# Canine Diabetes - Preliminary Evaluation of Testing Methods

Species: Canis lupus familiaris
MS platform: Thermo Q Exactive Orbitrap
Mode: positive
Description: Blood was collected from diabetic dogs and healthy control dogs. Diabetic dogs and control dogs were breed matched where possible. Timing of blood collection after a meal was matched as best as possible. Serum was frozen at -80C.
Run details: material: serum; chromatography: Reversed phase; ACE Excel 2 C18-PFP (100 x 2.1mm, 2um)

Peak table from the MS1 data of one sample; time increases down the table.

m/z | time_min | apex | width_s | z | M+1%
229.1177 | 3.58 | 6.1e5 | 6 | 1 | 10
181.0525 | 3.58 | 2.6e5 | 10 | 1 | 9
151.0421 | 3.58 | 1.4e5 | 9 | - | -
175.0397 | 3.59 | 8.8e4 | 6 | - | -
186.1121 | 3.65 | 1.4e5 | 7 | - | -
142.9615 | 3.65 | 1.1e5 | 16 | - | -
163.9646 | 3.66 | 8.3e4 | 193 | - | -
282.1190 | 3.67 | 4.7e5 | 6 | 1 | 12
147.0647 | 3.69 | 1.4e5 | 5 | - | -
169.0468 | 3.69 | 1.4e5 | 7 | - | -
122.5282 | 3.69 | 1.0e5 | 6 | - | -
144.1017 | 3.70 | 1.4e5 | 6 | - | -
128.0191 | 3.79 | 4.8e5 | 281 | - | -
144.0653 | 3.82 | 3.5e5 | 7 | 1 | 7
221.0915 | 3.83 | 5.2e5 | 6 | 1 | 14
210.0732 | 3.83 | 1.1e5 | 6 | - | -
142.9617 | 3.83 | 1.1e5 | 10 | - | -
203.0811 | 3.83 | 1.0e5 | 6 | 1 | 19
237.0863 | 3.93 | 9.8e4 | 6 | - | -
204.1338 | 4.00 | 3.9e5 | 7 | 1 | 9
141.0520 | 4.06 | 5.7e5 | 6 | 1 | 5
101.0597 | 4.06 | 4.5e5 | 10 | 1 | 6
148.0965 | 4.06 | 3.5e5 | 7 | 1 | 6
176.0736 | 4.06 | 2.8e5 | 7 | 1 | 7
203.0222 | 4.06 | 1.3e5 | 6 | 1 | 12
218.9944 | 4.06 | 1.1e5 | 6 | - | -
136.0967 | 4.06 | 7.9e4 | 7 | - | -
139.0864 | 4.08 | 1.3e5 | 7 | - | -
142.9618 | 4.08 | 1.1e5 | 16 | - | -
264.9683 | 4.16 | 2.2e5 | 12 | 1 | 10
234.9642 | 4.16 | 7.8e4 | 13 | - | -
121.0719 | 4.18 | 2.1e5 | 146 | - | -
287.9841 | 4.18 | 1.6e5 | 11 | - | -
242.1128 | 4.18 | 9.1e4 | 6 | - | -
269.9735 | 4.18 | 8.0e4 | 13 | - | -
126.0661 | 4.19 | 1.7e5 | 6 | - | -
326.9725 | 4.19 | 7.6e4 | 12 | - | -
172.0964 | 4.22 | 1.9e5 | 7 | - | -
262.0373 | 4.22 | 1.4e5 | 8 | - | -
190.1070 | 4.22 | 8.9e4 | 7 | - | -
139.0362 | 4.22 | 8.6e4 | 7 | - | -
184.0965 | 4.25 | 1.1e5 | 9 | - | -
173.0781 | 4.29 | 6.7e5 | 7 | 1 | 6
151.0962 | 4.29 | 2.9e5 | 7 | 1 | 7
168.1226 | 4.29 | 9.7e4 | 7 | - | -
196.1540 | 4.31 | 7.6e4 | 7 | - | -
142.9617 | 4.38 | 1.1e5 | 13 | - | -
134.9576 | 4.39 | 9.2e4 | 187 | - | -
203.1386 | 4.42 | 1.9e5 | 8 | 1 | 11
200.0913 | 4.43 | 1.8e5 | 6 | 1 | 11
218.1017 | 4.43 | 7.8e4 | 6 | - | -
142.9612 | 4.45 | 9.5e4 | 6 | - | -
144.9999 | 4.45 | 8.7e4 | 217 | - | -
126.0271 | 4.50 | 9.5e4 | 80 | - | -
161.9689 | 4.55 | 1.9e5 | 274 | - | -
139.0864 | 4.58 | 7.3e4 | 7 | - | -
157.0833 | 4.61 | 1.4e5 | 8 | - | -
174.9846 | 4.62 | 8.1e4 | 136 | - | -
142.9615 | 4.65 | 1.1e5 | 14 | - | -
93.0153 | 4.65 | 1.0e5 | 81 | - | -
105.0032 | 4.66 | 3.0e5 | 119 | - | -
164.9703 | 4.68 | 9.5e4 | 184 | - | -
129.9789 | 4.69 | 1.1e5 | 221 | - | -
173.0430 | 4.70 | 5.9e5 | 8 | 1 | 7
166.9860 | 4.70 | 3.2e5 | 180 | - | -
151.0612 | 4.72 | 5.2e5 | 8 | 1 | 5
83.0216 | 4.72 | 4.8e5 | 139 | - | -
144.9609 | 4.76 | 1.3e5 | 185 | - | -
142.9616 | 4.76 | 1.1e5 | 12 | 1 | 14
184.9689 | 4.76 | 7.7e4 | 186 | - | -
116.9661 | 4.77 | 5.2e5 | 257 | - | -
134.9866 | 4.77 | 2.7e5 | 259 | - | -
90.0197 | 4.77 | 1.0e5 | 144 | - | -
193.0678 | 4.79 | 7.7e4 | 7 | - | -
152.9971 | 4.80 | 2.4e5 | 186 | - | -
226.1044 | 4.80 | 2.4e5 | 9 | 1 | 10
129.0548 | 4.80 | 9.5e4 | 31 | - | -
125.0024 | 4.84 | 2.9e5 | 188 | - | -
176.9803 | 4.86 | 1.5e5 | 189 | - | -
144.0653 | 4.87 | 2.5e5 | 11 | 1 | 7
200.9719 | 4.87 | 1.4e5 | 208 | - | -
138.9912 | 4.87 | 8.6e4 | 181 | - | -
97.0076 | 4.91 | 1.8e5 | 186 | - | -
132.9980 | 4.91 | 9.8e4 | 183 | - | -
153.0656 | 4.93 | 1.7e5 | 8 | - | -
90.9766 | 4.93 | 1.5e5 | 220 | - | -
86.9927 | 4.97 | 1.1e5 | 118 | - | -
187.9638 | 4.97 | 1.0e5 | 192 | - | -
121.0858 | 4.98 | 8.4e4 | 8 | - | -
122.0575 | 5.00 | 9.1e5 | 16 | 1 | 6
145.1332 | 5.00 | 7.3e4 | 18 | - | -
142.9617 | 5.08 | 1.1e5 | 14 | - | -
153.9555 | 5.09 | 1.2e5 | 137 | - | -
106.9631 | 5.09 | 8.3e4 | 204 | - | -
140.0817 | 5.09 | 7.9e4 | 7 | - | -
160.0965 | 5.09 | 7.4e4 | 10 | - | -
99.0032 | 5.12 | 3.8e5 | 190 | - | -
163.0031 | 5.12 | 1.1e5 | 133 | - | -
142.9618 | 5.12 | 1.1e5 | 4 | - | -
126.9980 | 5.14 | 4.3e5 | 258 | - | -
164.9478 | 5.14 | 2.2e5 | 256 | - | -
81.0142 | 5.14 | 8.9e4 | 206 | - | -
138.9858 | 5.15 | 7.5e4 | 229 | - | -
130.0164 | 5.17 | 7.5e4 | 198 | - | -
185.0917 | 5.18 | 1.3e5 | 8 | - | -
129.0546 | 5.24 | 7.7e4 | 15 | - | -
189.1228 | 5.25 | 1.5e5 | 7 | - | -
130.9651 | 5.31 | 9.8e5 | 253 | - | -
162.1121 | 5.31 | 2.3e5 | 8 | 1 | 8
163.9400 | 5.31 | 8.2e4 | 185 | - | -
159.0285 | 5.38 | 2.2e5 | 8 | 1 | 6
167.5438 | 5.38 | 1.8e5 | 8 | 2 | 12
259.0781 | 5.38 | 9.9e4 | 8 | 1 | 13
142.9618 | 5.38 | 9.9e4 | 16 | - | -
254.1227 | 5.38 | 9.8e4 | 8 | - | -
158.5385 | 5.38 | 9.3e4 | 8 | - | -
98.9842 | 5.41 | 3.1e5 | 306 | - | -
129.0545 | 5.41 | 8.1e4 | 8 | - | -
142.9613 | 5.46 | 9.8e4 | 7 | - | -
112.0504 | 5.50 | 8.6e4 | 9 | - | -
258.1077 | 5.50 | 8.5e4 | 7 | - | -
130.0497 | 5.63 | 2.7e5 | 9 | - | -
151.0298 | 5.63 | 1.1e5 | 9 | 2 | 17
244.0608 | 5.63 | 9.9e4 | 8 | - | -
222.0789 | 5.65 | 7.0e5 | 8 | 1 | 10
160.0350 | 5.66 | 1.2e5 | 8 | - | -
152.0703 | 5.68 | 4.7e5 | 7 | 1 | 8
290.0853 | 5.69 | 9.5e4 | 6 | - | -
157.0968 | 5.69 | 9.1e4 | 7 | - | -
88.5209 | 5.72 | 9.3e4 | 169 | - | -
122.0191 | 5.75 | 5.4e5 | 224 | - | -
199.1073 | 5.76 | 1.4e5 | 6 | - | -
167.9767 | 5.76 | 1.2e5 | 221 | - | -
129.0441 | 5.76 | 1.1e5 | 6 | - | -
142.9618 | 5.76 | 1.0e5 | 29 | - | -
117.5360 | 5.76 | 1.0e5 | 6 | - | -
195.9679 | 5.76 | 9.1e4 | 115 | - | -
120.0387 | 5.78 | 9.4e4 | 7 | - | -
129.0545 | 5.79 | 7.4e4 | 22 | - | -
169.0467 | 5.81 | 9.4e4 | 6 | - | -
150.0139 | 5.82 | 5.8e5 | 92 | 1 | 4
120.0235 | 5.82 | 4.0e5 | 241 | - | -
176.0131 | 5.83 | 1.1e5 | 49 | - | -
160.0351 | 5.85 | 2.4e5 | 6 | 2 | 12
244.0608 | 5.85 | 2.0e5 | 6 | - | -
148.5271 | 5.85 | 8.4e4 | 6 | - | -
158.0026 | 5.86 | 6.0e5 | 88 | - | -
130.0497 | 5.86 | 3.4e5 | 6 | 1 | 7
151.0298 | 5.86 | 2.5e5 | 4 | 2 | 14
148.0182 | 5.86 | 1.9e5 | 222 | - | -
211.0021 | 5.86 | 7.4e4 | 35 | - | -
247.1282 | 5.88 | 3.2e5 | 6 | 1 | 10
130.0078 | 5.88 | 3.0e5 | 266 | - | -
137.0456 | 5.89 | 8.2e4 | 4 | - | -
128.6408 | 5.90 | 1.9e5 | 5 | - | -
227.1879 | 5.90 | 9.9e4 | 7 | - | -
157.1697 | 5.92 | 6.8e5 | 6 | 1 | 9
431.3867 | 5.92 | 6.5e5 | 7 | 1 | 25
132.0034 | 5.92 | 3.1e5 | 121 | - | -
140.1431 | 5.92 | 2.9e5 | 6 | 1 | 9
180.9894 | 5.92 | 1.8e5 | 61 | - | -
256.2743 | 5.92 | 1.7e5 | 5 | 1 | 10
85.0885 | 5.92 | 1.3e5 | 5 | - | -
120.1276 | 5.92 | 9.7e4 | 5 | - | -
205.2165 | 5.92 | 8.3e4 | 7 | - | -
146.1504 | 5.94 | 1.5e5 | 5 | 3 | 29
90.5020 | 5.94 | 8.0e4 | 32 | - | -
171.1125 | 5.96 | 2.5e5 | 4 | - | -
131.0326 | 5.96 | 9.7e4 | 6 | - | -
129.0440 | 5.97 | 2.4e5 | 6 | - | -
119.0009 | 5.97 | 1.3e5 | 39 | - | -
227.1386 | 5.97 | 1.1e5 | 5 | - | -
151.6253 | 5.97 | 7.8e4 | 4 | - | -
120.0386 | 5.97 | 7.8e4 | 6 | - | -
140.0453 | 5.98 | 1.2e5 | 4 | - | -
134.0446 | 5.98 | 1.0e5 | 37 | - | -
272.0870 | 5.98 | 8.9e4 | 4 | - | -
189.1230 | 5.99 | 3.6e5 | 4 | - | -
257.1125 | 5.99 | 1.3e5 | 4 | - | -
104.5232 | 6.01 | 8.7e4 | 64 | - | -
149.0707 | 6.01 | 7.5e4 | 4 | - | -
199.9962 | 6.02 | 1.0e5 | 92 | - | -
217.1542 | 6.07 | 8.7e4 | 5 | - | -
215.1386 | 6.09 | 1.7e5 | 6 | - | -
131.9740 | 6.09 | 1.5e5 | 259 | - | -
182.0809 | 6.09 | 1.0e5 | 4 | - | -
140.0815 | 6.11 | 6.0e5 | 3 | - | -
174.5341 | 6.11 | 5.4e5 | 3 | 2 | 14
328.1242 | 6.11 | 5.2e5 | 3 | - | -
138.0427 | 6.11 | 3.4e5 | 3 | - | -
163.0261 | 6.11 | 3.2e5 | 3 | - | -
332.2485 | 6.11 | 2.4e5 | 3 | 2 | 35
307.0431 | 6.11 | 1.8e5 | 3 | - | -
353.0394 | 6.11 | 1.7e5 | 3 | - | -
154.0208 | 6.11 | 1.7e5 | 3 | - | -
133.0494 | 6.11 | 1.6e5 | 3 | - | -
314.1450 | 6.11 | 1.5e5 | 3 | - | -
124.0756 | 6.11 | 1.0e5 | 5 | - | -
257.0453 | 6.11 | 9.5e4 | 3 | - | -
195.0473 | 6.11 | 8.9e4 | 3 | - | -
157.0832 | 6.12 | 6.1e5 | 5 | 1 | 6
135.1014 | 6.12 | 1.0e5 | 4 | - | -
152.1279 | 6.12 | 8.7e4 | 5 | - | -
116.5464 | 6.12 | 8.6e4 | 3 | - | -
117.0909 | 6.12 | 7.6e4 | 4 | - | -
210.0791 | 6.14 | 1.7e5 | 5 | - | -
238.1544 | 6.14 | 1.5e5 | 3 | - | -
256.0969 | 6.14 | 1.2e5 | 4 | - | -
262.1278 | 6.16 | 2.8e5 | 3 | - | -
198.0757 | 6.17 | 1.5e5 | 4 | - | -
90.5481 | 6.17 | 1.0e5 | 33 | - | -
248.1489 | 6.17 | 9.0e4 | 2 | - | -
230.1389 | 6.17 | 8.0e4 | 4 | - | -
122.5470 | 6.18 | 2.4e5 | 16 | - | -
239.1019 | 6.18 | 2.0e5 | 3 | - | -
153.0657 | 6.18 | 1.6e5 | 4 | - | -
236.1019 | 6.18 | 1.0e5 | 3 | - | -
125.0709 | 6.18 | 7.3e4 | 6 | - | -
128.0704 | 6.20 | 5.9e5 | 4 | 1 | 7
204.1226 | 6.20 | 5.1e5 | 4 | - | -
171.1123 | 6.20 | 2.1e5 | 4 | - | -
217.1905 | 6.20 | 1.9e5 | 3 | - | -
144.1018 | 6.20 | 8.6e4 | 4 | - | -
103.0390 | 6.20 | 7.3e4 | 11 | - | -
279.1003 | 6.21 | 3.2e5 | 3 | - | -
99.0139 | 6.21 | 2.4e5 | 19 | - | -
125.0595 | 6.21 | 1.5e5 | 3 | - | -
102.0130 | 6.21 | 8.1e4 | 53 | - | -
100.0327 | 6.22 | 5.3e5 | 127 | - | -
84.0636 | 6.22 | 3.5e5 | 3 | - | -
82.0222 | 6.22 | 2.1e5 | 21 | - | -
108.5364 | 6.22 | 1.8e5 | 4 | - | -
83.5168 | 6.22 | 9.6e4 | 15 | - | -
166.3095 | 6.24 | 3.9e5 | 5 | - | -
165.8592 | 6.24 | 3.7e5 | 4 | - | -
156.1376 | 6.24 | 3.2e5 | 4 | - | -
125.0974 | 6.24 | 1.9e5 | 4 | - | -
137.0694 | 6.24 | 1.6e5 | 4 | - | -
109.0743 | 6.24 | 1.0e5 | 5 | - | -
107.0489 | 6.25 | 9.5e5 | 4 | - | -
77.0382 | 6.25 | 7.6e5 | 4 | - | -
91.0534 | 6.25 | 5.2e5 | 4 | - | -
79.0539 | 6.25 | 3.2e5 | 4 | - | -
104.0616 | 6.25 | 3.1e5 | 4 | - | -
155.0797 | 6.25 | 3.0e5 | 4 | - | -
369.1112 | 6.25 | 2.7e5 | 4 | - | -
158.0267 | 6.25 | 2.6e5 | 3 | - | -
194.0884 | 6.25 | 2.3e5 | 4 | - | -
121.0772 | 6.25 | 2.2e5 | 4 | - | -
190.0852 | 6.25 | 2.1e5 | 4 | - | -
148.0755 | 6.25 | 1.9e5 | 4 | - | -
266.0103 | 6.25 | 1.7e5 | 4 | - | -
121.0649 | 6.25 | 1.6e5 | 3 | - | -
74.0234 | 6.25 | 1.6e5 | 4 | - | -
173.1026 | 6.25 | 1.4e5 | 3 | - | -
78.0458 | 6.25 | 8.5e4 | 4 | - | -
102.1276 | 6.26 | 7.8e5 | 12 | 1 | 8
90.0551 | 6.26 | 4.7e5 | 54 | - | -
210.0503 | 6.26 | 3.4e5 | 5 | - | -
77.9986 | 6.26 | 1.7e5 | 17 | - | -
118.0648 | 6.26 | 1.6e5 | 4 | - | -
129.0657 | 6.26 | 1.4e5 | 40 | - | -
190.9926 | 6.26 | 1.2e5 | 97 | - | -
331.1645 | 6.26 | 9.1e4 | 4 | - | -
91.5237 | 6.27 | 2.0e5 | 71 | - | -
215.1022 | 6.27 | 1.1e5 | 3 | - | -
204.0420 | 6.27 | 9.4e4 | 4 | - | -
151.0348 | 6.28 | 3.1e5 | 314 | - | -
172.9561 | 6.28 | 2.0e5 | 114 | - | -
118.1226 | 6.30 | 4.8e5 | 5 | 1 | 7
101.5276 | 6.30 | 2.1e5 | 102 | - | -
317.9945 | 6.30 | 1.1e5 | 5 | - | -
341.0107 | 6.31 | 1.9e5 | 5 | - | -
108.0807 | 6.31 | 1.2e5 | 12 | - | -
82.5371 | 6.32 | 6.4e5 | 112 | - | -
271.0918 | 6.32 | 2.9e5 | 3 | - | -
158.1172 | 6.32 | 1.5e5 | 4 | - | -
129.9789 | 6.32 | 1.0e5 | 81 | - | -
77.9986 | 6.34 | 1.2e5 | 5 | - | -
90.5488 | 6.34 | 1.1e5 | 7 | - | -
208.0999 | 6.34 | 9.0e4 | 3 | - | -
186.9559 | 6.35 | 2.9e5 | 117 | - | -
186.0505 | 6.35 | 1.7e5 | 4 | - | -
154.0573 | 6.35 | 8.9e4 | 3 | - | -
165.5654 | 6.35 | 7.9e4 | 4 | - | -
533.1595 | 6.36 | 4.8e5 | 3 | - | -
395.1528 | 6.36 | 3.1e5 | 4 | - | -
141.0533 | 6.36 | 2.8e5 | 4 | - | -
257.0987 | 6.36 | 2.7e5 | 3 | - | -
302.0975 | 6.36 | 1.9e5 | 3 | - | -
294.0477 | 6.36 | 8.6e4 | 5 | - | -
328.1381 | 6.38 | 2.2e5 | 5 | 1 | 21
161.0918 | 6.38 | 1.3e5 | 4 | - | -
195.0648 | 6.39 | 4.4e5 | 3 | - | -
144.9916 | 6.39 | 1.1e5 | 72 | - | -
83.5358 | 6.39 | 1.1e5 | 80 | - | -
211.1073 | 6.40 | 3.4e5 | 4 | - | -
222.0790 | 6.42 | 2.3e5 | 3 | - | -
158.1173 | 6.42 | 1.7e5 | 4 | - | -
216.1226 | 6.43 | 2.0e5 | 3 | - | -
102.0622 | 6.43 | 7.5e4 | 9 | - | -
125.0708 | 6.44 | 9.9e4 | 4 | - | -
223.9877 | 6.44 | 8.1e4 | 79 | - | -
123.0803 | 6.45 | 3.6e5 | 9 | - | -
185.6264 | 6.45 | 2.5e5 | 6 | 2 | 21
135.1013 | 6.45 | 2.4e5 | 9 | - | -
117.0908 | 6.45 | 2.2e5 | 3 | - | -
152.1279 | 6.45 | 1.9e5 | 4 | - | -
116.5464 | 6.45 | 1.6e5 | 8 | - | -
128.0542 | 6.45 | 1.1e5 | 8 | - | -
100.1119 | 6.45 | 7.4e4 | 6 | - | -
180.1591 | 6.45 | 7.3e4 | 5 | - | -
219.1334 | 6.47 | 1.8e5 | 4 | - | -
100.0289 | 6.48 | 3.7e5 | 207 | 1 | 7
89.0347 | 6.48 | 1.2e5 | 78 | - | -
136.0755 | 6.49 | 9.6e5 | 3 | 1 | 8
231.0733 | 6.49 | 3.5e5 | 3 | - | -
163.0863 | 6.49 | 3.1e5 | 3 | - | -
94.0649 | 6.49 | 2.5e5 | 3 | - | -
120.0439 | 6.49 | 2.3e5 | 3 | - | -
146.0597 | 6.49 | 2.1e5 | 3 | - | -
293.0435 | 6.49 | 1.5e5 | 3 | - | -
255.0968 | 6.49 | 1.3e5 | 3 | - | -
115.0388 | 6.49 | 1.1e5 | 9 | - | -
153.5415 | 6.49 | 1.0e5 | 3 | - | -
118.0651 | 6.49 | 9.4e4 | 3 | - | -
165.0492 | 6.49 | 8.7e4 | 3 | - | -
174.0543 | 6.49 | 7.8e4 | 3 | - | -
202.1434 | 6.51 | 5.3e5 | 3 | - | -
176.9716 | 6.51 | 1.9e5 | 123 | - | -
216.0991 | 6.51 | 8.3e4 | 6 | - | -
160.0966 | 6.51 | 7.3e4 | 4 | - | -
140.1067 | 6.52 | 1.9e5 | 10 | - | -
228.1201 | 6.55 | 1.6e5 | 3 | - | -
206.1383 | 6.55 | 1.3e5 | 3 | - | -
162.9977 | 6.56 | 4.1e5 | 113 | - | -
83.0373 | 6.56 | 8.5e4 | 68 | - | -
127.0502 | 6.59 | 7.5e4 | 7 | - | -
267.0767 | 6.60 | 2.2e5 | 3 | - | -
130.0861 | 6.60 | 9.1e4 | 5 | - | -
159.1125 | 6.60 | 7.6e4 | 4 | - | -
287.0730 | 6.62 | 7.2e5 | 3 | - | -
282.1177 | 6.62 | 2.7e5 | 3 | - | -
310.1488 | 6.62 | 1.6e5 | 3 | - | -
190.1070 | 6.62 | 1.5e5 | 5 | - | -
242.0992 | 6.63 | 8.2e5 | 3 | - | -
170.5623 | 6.63 | 7.5e5 | 3 | 2 | 19
159.0543 | 6.63 | 6.7e5 | 3 | - | -
171.1124 | 6.63 | 4.4e5 | 5 | - | -
144.1017 | 6.63 | 2.2e5 | 7 | - | -
119.0491 | 6.63 | 2.1e5 | 3 | - | -
180.0627 | 6.63 | 1.8e5 | 9 | - | -
77.9985 | 6.63 | 1.7e5 | 39 | - | -
99.0804 | 6.63 | 1.5e5 | 4 | - | -
438.4160 | 6.63 | 1.4e5 | 9 | 1 | 31
128.0543 | 6.63 | 1.4e5 | 4 | - | -
139.5440 | 6.63 | 1.2e5 | 9 | - | -
152.0703 | 6.63 | 9.4e4 | 5 | - | -
112.0754 | 6.63 | 8.3e4 | 14 | - | -
134.0446 | 6.64 | 3.4e5 | 4 | - | -
243.1333 | 6.64 | 9.3e4 | 4 | - | -
88.0392 | 6.64 | 7.9e4 | 15 | - | -
240.1798 | 6.66 | 5.5e5 | 3 | - | -
221.0915 | 6.66 | 5.2e5 | 4 | 1 | 13
212.1487 | 6.66 | 2.7e5 | 3 | - | -
166.1224 | 6.66 | 1.1e5 | 14 | - | -
262.1642 | 6.67 | 5.2e5 | 3 | - | -
231.1697 | 6.67 | 1.3e5 | 3 | - | -
146.0598 | 6.68 | 3.5e5 | 3 | - | -
211.1072 | 6.68 | 1.9e5 | 4 | - | -
193.0968 | 6.68 | 1.9e5 | 3 | - | -
137.8066 | 6.71 | 1.2e5 | 13 | - | -
160.0966 | 6.71 | 9.3e4 | 4 | - | -
90.5068 | 6.71 | 9.2e4 | 10 | - | -
100.1120 | 6.72 | 4.3e5 | 3 | - | -
186.1849 | 6.72 | 3.5e5 | 3 | - | -
298.1139 | 6.72 | 1.7e5 | 4 | - | -
234.1232 | 6.72 | 1.4e5 | 6 | - | -
305.0849 | 6.73 | 8.2e5 | 3 | - | -
151.0611 | 6.73 | 4.8e5 | 3 | - | -
283.1029 | 6.73 | 4.7e5 | 3 | - | -
216.1226 | 6.73 | 4.6e5 | 3 | - | -
143.0393 | 6.73 | 4.5e5 | 104 | - | -
227.1020 | 6.73 | 4.2e5 | 4 | - | -
206.2061 | 6.73 | 3.1e5 | 12 | 2 | 28
367.1490 | 6.73 | 1.8e5 | 3 | - | -
174.0546 | 6.73 | 9.6e4 | 4 | - | -
243.1331 | 6.74 | 1.3e5 | 4 | - | -
133.5440 | 6.74 | 1.3e5 | 4 | - | -
233.0913 | 6.76 | 8.7e4 | 3 | - | -
147.0761 | 6.76 | 8.2e4 | 55 | - | -
82.0222 | 6.78 | 3.0e5 | 33 | - | -
170.0807 | 6.78 | 2.0e5 | 3 | - | -
247.1658 | 6.78 | 1.3e5 | 27 | 1 | 13
90.5029 | 6.78 | 1.1e5 | 29 | - | -
231.0833 | 6.78 | 1.0e5 | 3 | - | -
209.1014 | 6.78 | 9.0e4 | 4 | - | -
102.0061 | 6.79 | 1.2e5 | 15 | - | -
237.0863 | 6.80 | 6.7e5 | 3 | - | -
189.1229 | 6.80 | 3.8e5 | 3 | - | -
